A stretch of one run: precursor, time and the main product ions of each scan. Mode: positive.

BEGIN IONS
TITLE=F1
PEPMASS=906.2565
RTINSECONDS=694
239.0960 580
299.0595 433
355.0688 999
356.0676 316
359.0270 630
360.0303 292
415.0330 362
429.0812 565
430.0894 317
431.0794 281
END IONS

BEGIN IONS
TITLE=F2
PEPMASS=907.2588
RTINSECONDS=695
225.0425 289
239.0947 529
299.0624 585
355.0701 999
356.0647 429
357.0661 261
359.0291 384
429.0860 703
430.0876 254
431.0894 231
END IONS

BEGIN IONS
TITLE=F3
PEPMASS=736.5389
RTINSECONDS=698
233.1826 173
397.0905 180
453.2226 306
467.2238 182
579.3552 347
580.3484 173
593.3815 943
594.3719 203
719.5138 999
720.5233 308
END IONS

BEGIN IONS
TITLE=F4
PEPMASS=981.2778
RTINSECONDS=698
225.0435 657
239.0935 744
299.0618 792
341.0162 479
355.0744 819
356.0712 471
357.0651 599
359.0280 916
429.0865 999
430.0883 677
END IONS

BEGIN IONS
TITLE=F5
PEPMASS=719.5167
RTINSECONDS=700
327.0839 77
411.3649 65
453.2189 195
454.2101 65
579.3560 769
580.3669 138
593.3855 62
705.4968 999
706.5077 421
719.5092 146
END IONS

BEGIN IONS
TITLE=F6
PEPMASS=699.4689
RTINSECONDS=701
283.2673 127
319.2163 119
433.2885 134
442.4424 117
491.3155 161
545.3500 131
598.4800 122
601.5092 117
641.5126 999
696.6442 120
END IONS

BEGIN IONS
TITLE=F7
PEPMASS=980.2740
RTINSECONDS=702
221.0843 686
239.0959 389
299.0552 829
300.0570 455
355.0658 601
356.0717 644
359.0275 508
415.0366 642
429.0863 999
503.1104 403
END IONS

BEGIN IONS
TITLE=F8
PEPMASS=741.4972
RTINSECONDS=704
317.2545 57
432.2263 36
461.2010 41
599.5095 75
600.5120 47
601.5013 42
720.5228 70
721.5071 43
738.5170 52
741.4941 999
END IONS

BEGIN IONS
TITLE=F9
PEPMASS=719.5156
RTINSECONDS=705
327.0768 283
453.2101 350
478.3184 76
579.3540 864
580.3604 136
593.3685 128
705.4991 999
706.5112 258
717.4531 133
719.5186 229
END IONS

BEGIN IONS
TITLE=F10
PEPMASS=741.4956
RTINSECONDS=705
201.1624 45
221.1195 42
223.0964 41
245.2232 44
443.2605 51
599.5021 130
721.4987 41
738.0294 42
739.4874 66
741.4970 999
END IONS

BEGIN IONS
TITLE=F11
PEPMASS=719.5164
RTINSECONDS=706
327.0769 249
453.2169 292
467.2273 201
579.3571 878
580.3552 185
589.8674 125
593.3855 166
705.4935 999
706.5129 113
719.5123 266
END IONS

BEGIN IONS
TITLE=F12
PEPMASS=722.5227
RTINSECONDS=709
453.2331 121
579.3578 463
580.3623 260
583.4674 136
593.3742 170
682.4548 106
701.5716 127
705.4944 999
706.5045 446
719.5105 216
END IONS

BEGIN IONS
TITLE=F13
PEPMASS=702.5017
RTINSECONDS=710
285.0062 225
328.0873 217
355.0670 229
393.2689 215
417.2399 206
453.2180 307
561.4849 448
579.3613 696
700.6784 250
702.5018 999
END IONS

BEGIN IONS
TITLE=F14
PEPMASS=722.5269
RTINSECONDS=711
327.0777 171
453.2184 763
579.3557 871
580.3664 331
581.3578 146
593.3674 207
701.5823 167
705.4954 999
706.5024 426
719.5093 410
END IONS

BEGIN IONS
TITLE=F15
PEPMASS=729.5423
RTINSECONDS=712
266.1601 47
405.3702 33
449.2920 34
562.4916 34
686.4574 39
711.5330 53
727.4810 668
727.5990 47
727.9601 43
729.5437 999
END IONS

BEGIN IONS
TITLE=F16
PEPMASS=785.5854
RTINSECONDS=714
184.0721 999
497.3397 130
554.3550 136
572.3749 119
612.9191 127
711.5591 106
729.5615 112
743.5029 131
783.8683 273
785.5931 140
END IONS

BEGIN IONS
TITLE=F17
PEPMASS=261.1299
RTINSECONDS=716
184.0975 280
203.1630 137
208.9848 139
221.1499 175
228.8837 167
261.1295 999
END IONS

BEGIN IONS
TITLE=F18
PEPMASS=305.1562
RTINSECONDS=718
177.0642 133
211.0763 102
212.2512 195
305.1605 999
END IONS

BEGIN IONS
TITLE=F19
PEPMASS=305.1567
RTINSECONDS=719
183.1179 74
216.1744 63
287.1274 77
303.1453 55
305.1573 999
END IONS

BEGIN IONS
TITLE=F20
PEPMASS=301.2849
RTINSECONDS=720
217.1717 86
238.1264 115
240.2302 999
241.2294 156
242.2370 161
244.2027 85
249.9108 69
256.8802 50
257.1723 73
284.2881 140
END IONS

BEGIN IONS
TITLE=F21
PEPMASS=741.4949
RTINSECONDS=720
338.2698 39
467.3679 28
594.3837 30
599.5013 128
712.4478 29
720.5245 49
721.5266 30
722.5220 34
739.4669 57
741.4932 999
END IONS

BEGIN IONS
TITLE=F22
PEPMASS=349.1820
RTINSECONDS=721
243.1198 106
253.1353 72
347.1653 55
349.1839 999
END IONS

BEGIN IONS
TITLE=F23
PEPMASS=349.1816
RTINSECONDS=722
243.1400 155
345.5646 82
349.1856 999
END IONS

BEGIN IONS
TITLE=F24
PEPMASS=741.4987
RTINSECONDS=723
263.2360 31
306.2837 19
599.5016 161
600.4978 88
601.5077 28
716.0599 15
720.5246 56
721.5246 22
739.3223 17
741.4951 999
END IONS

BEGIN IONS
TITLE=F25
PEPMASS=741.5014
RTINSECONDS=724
306.2799 43
337.2728 27
597.4711 43
599.4990 468
600.5098 233
601.5013 35
696.4587 37
721.5143 28
739.4769 39
741.4991 999
END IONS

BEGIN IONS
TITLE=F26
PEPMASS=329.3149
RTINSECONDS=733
193.2080 117
200.8580 61
217.8786 82
218.8943 85
245.8761 85
268.2619 999
269.2683 169
284.1399 63
290.8910 82
302.1752 61
END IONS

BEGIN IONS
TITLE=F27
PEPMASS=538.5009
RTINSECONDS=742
190.9171 999
282.9153 812
292.8846 779
371.7805 723
407.7528 966
409.7708 739
426.3686 747
470.2522 820
471.0468 731
514.1967 796
END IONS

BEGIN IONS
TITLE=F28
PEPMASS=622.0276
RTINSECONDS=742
209.9676 107
262.8773 76
396.6862 82
415.7818 100
417.7556 74
433.2744 86
540.0099 73
547.9136 88
558.0043 79
622.0266 999
END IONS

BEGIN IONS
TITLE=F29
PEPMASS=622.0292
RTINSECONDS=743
228.8949 157
266.9055 141
372.7404 130
414.3174 153
427.7867 145
433.7524 106
494.1479 126
540.0018 117
558.0144 133
622.0308 999
END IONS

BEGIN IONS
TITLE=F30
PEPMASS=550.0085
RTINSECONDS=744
270.8753 755
382.8732 726
390.7028 726
428.0870 956
443.6852 834
456.7022 747
463.4886 726
473.1504 704
488.2766 747
523.8826 999
END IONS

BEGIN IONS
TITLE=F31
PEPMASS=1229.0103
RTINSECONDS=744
230.8910 193
244.0092 176
260.8955 300
266.9087 199
314.9204 209
374.8520 271
945.5385 178
966.9310 237
1115.3900 182
1229.0128 999
END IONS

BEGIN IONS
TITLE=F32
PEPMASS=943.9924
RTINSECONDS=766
525.8587 118
581.9132 116
602.8298 107
618.8109 97
638.7709 118
707.8187 130
709.6619 97
728.6462 91
787.9032 152
943.9926 999
END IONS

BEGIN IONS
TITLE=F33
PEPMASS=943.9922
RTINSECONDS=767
325.2275 73
528.8265 98
627.0068 93
642.7219 75
668.1622 112
761.7429 81
800.7439 76
863.6800 72
920.3947 82
943.9817 999
END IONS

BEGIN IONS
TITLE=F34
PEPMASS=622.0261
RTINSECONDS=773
325.3973 120
375.2399 105
392.9744 138
395.9759 119
438.4026 142
467.9880 107
479.8293 108
517.1052 99
541.0130 99
622.0269 999
END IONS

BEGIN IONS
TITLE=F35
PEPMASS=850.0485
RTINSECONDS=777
175.0322 121
264.9886 130
451.9659 105
534.5485 133
678.2523 102
691.7807 120
701.0485 105
807.9966 999
808.9929 170
836.9963 95
END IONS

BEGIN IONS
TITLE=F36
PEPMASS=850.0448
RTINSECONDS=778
321.2315 175
477.0401 119
502.8617 169
525.9771 124
582.6990 114
588.8812 126
640.3132 146
739.0322 124
808.0137 999
810.0089 347
END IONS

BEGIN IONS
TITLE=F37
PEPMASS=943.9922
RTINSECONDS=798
569.7460 98
579.2897 146
631.6616 111
656.9187 128
711.6595 169
763.8628 107
776.7438 113
806.6517 105
820.1434 107
943.9890 999
END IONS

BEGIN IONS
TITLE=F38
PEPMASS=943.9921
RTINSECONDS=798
272.9826 72
604.8414 111
612.7822 77
690.7789 71
699.7268 95
732.7378 97
747.6594 159
788.7079 73
845.9240 71
943.9884 999
END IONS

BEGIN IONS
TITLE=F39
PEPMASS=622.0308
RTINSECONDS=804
250.0811 92
366.8848 126
433.3872 116
477.9882 95
483.0839 89
493.1904 89
539.9988 136
548.0330 92
558.0115 150
622.0316 999
END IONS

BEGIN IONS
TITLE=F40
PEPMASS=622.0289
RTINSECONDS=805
250.9234 113
290.8989 119
448.8361 126
477.9940 147
510.9856 109
511.3341 188
527.1177 116
540.0122 243
541.0227 139
622.0291 999
END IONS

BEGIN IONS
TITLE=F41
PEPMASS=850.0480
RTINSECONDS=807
415.1584 121
479.0207 110
610.4129 120
615.2120 159
626.6483 111
640.7076 118
642.8784 138
808.0032 999
808.4199 134
809.0104 275
END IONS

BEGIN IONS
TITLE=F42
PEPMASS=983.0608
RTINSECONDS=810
488.0162 193
527.7637 83
547.9974 108
597.5625 102
687.7167 108
691.2524 158
742.6267 93
922.0269 999
923.0337 323
924.0146 97
END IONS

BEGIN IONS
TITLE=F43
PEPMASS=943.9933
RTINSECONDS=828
190.0542 84
554.8301 62
625.6354 66
690.3409 104
712.8736 64
719.8527 80
736.6625 106
753.9149 72
889.8311 64
943.9905 999
END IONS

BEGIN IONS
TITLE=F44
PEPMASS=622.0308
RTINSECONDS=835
260.9110 78
338.7706 95
368.4168 80
397.0835 74
415.9846 71
451.0245 109
465.7822 77
476.0034 75
478.0042 97
622.0288 999
END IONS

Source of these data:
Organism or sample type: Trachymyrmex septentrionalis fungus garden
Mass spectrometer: maXis
Method: C18 reversed phase, ESI, maXis Q-TOF
Extract: dichloromethane/methanol
Material: fungus garden
Data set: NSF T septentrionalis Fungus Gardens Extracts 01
